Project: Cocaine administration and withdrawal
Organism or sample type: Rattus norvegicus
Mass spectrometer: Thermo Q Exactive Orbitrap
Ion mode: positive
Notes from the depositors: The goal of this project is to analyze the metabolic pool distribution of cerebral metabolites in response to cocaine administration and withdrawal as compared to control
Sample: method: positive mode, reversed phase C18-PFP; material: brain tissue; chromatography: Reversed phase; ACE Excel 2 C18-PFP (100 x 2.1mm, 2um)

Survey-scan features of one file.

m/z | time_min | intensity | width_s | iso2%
627.8 | 0.63 | 4.3e4 | 3 | -
471.9 | 0.63 | 4.2e4 | 4 | -
880.5 | 0.63 | 4.2e4 | 3 | -
942.4 | 0.63 | 4.2e4 | 4 | -
742.8 | 0.63 | 4.2e4 | 3 | -
736.1 | 0.63 | 4.2e4 | 3 | -
876.6 | 0.63 | 4.2e4 | 3 | -
579.9 | 0.63 | 4.2e4 | 5 | -
710.4 | 0.63 | 4.2e4 | 3 | -
927.4 | 0.63 | 4.0e4 | 4 | -
795.8 | 0.63 | 4.0e4 | 3 | -
759.6 | 0.63 | 4.0e4 | 3 | -
779.0 | 0.63 | 4.0e4 | 2 | -
673.2 | 0.63 | 3.9e4 | 4 | -
753.2 | 0.63 | 3.9e4 | 3 | -
654.6 | 0.63 | 3.9e4 | 4 | -
686.0 | 0.63 | 3.9e4 | 3 | -
571.1 | 0.63 | 3.8e4 | 5 | -
502.9 | 0.63 | 3.8e4 | 5 | -
545.8 | 0.63 | 3.8e4 | 2 | -
659.9 | 0.63 | 3.7e4 | 3 | -
479.8 | 0.63 | 3.7e4 | 4 | -
620.7 | 0.63 | 3.6e4 | 3 | -
983.2 | 0.63 | 3.6e4 | 3 | -
567.0 | 0.63 | 3.6e4 | 3 | -
746.8 | 0.63 | 3.5e4 | 3 | -
626.9 | 0.63 | 3.5e4 | 5 | -
586.8 | 0.63 | 3.4e4 | 6 | -
590.0 | 0.63 | 3.4e4 | 3 | -
807.6 | 0.63 | 3.3e4 | 4 | -
501.9 | 0.63 | 3.3e4 | 2 | -
550.6 | 0.63 | 3.3e4 | 3 | -
889.9 | 0.63 | 3.3e4 | 3 | -
758.4 | 0.63 | 3.2e4 | 3 | -
553.6 | 0.63 | 3.2e4 | 5 | -
568.8 | 0.63 | 3.1e4 | 3 | -
708.9 | 0.63 | 3.1e4 | 4 | -
460.3 | 0.63 | 3.1e4 | 7 | -
458.3 | 0.63 | 3.1e4 | 2 | -
210.2 | 0.63 | 3.1e4 | 5 | -
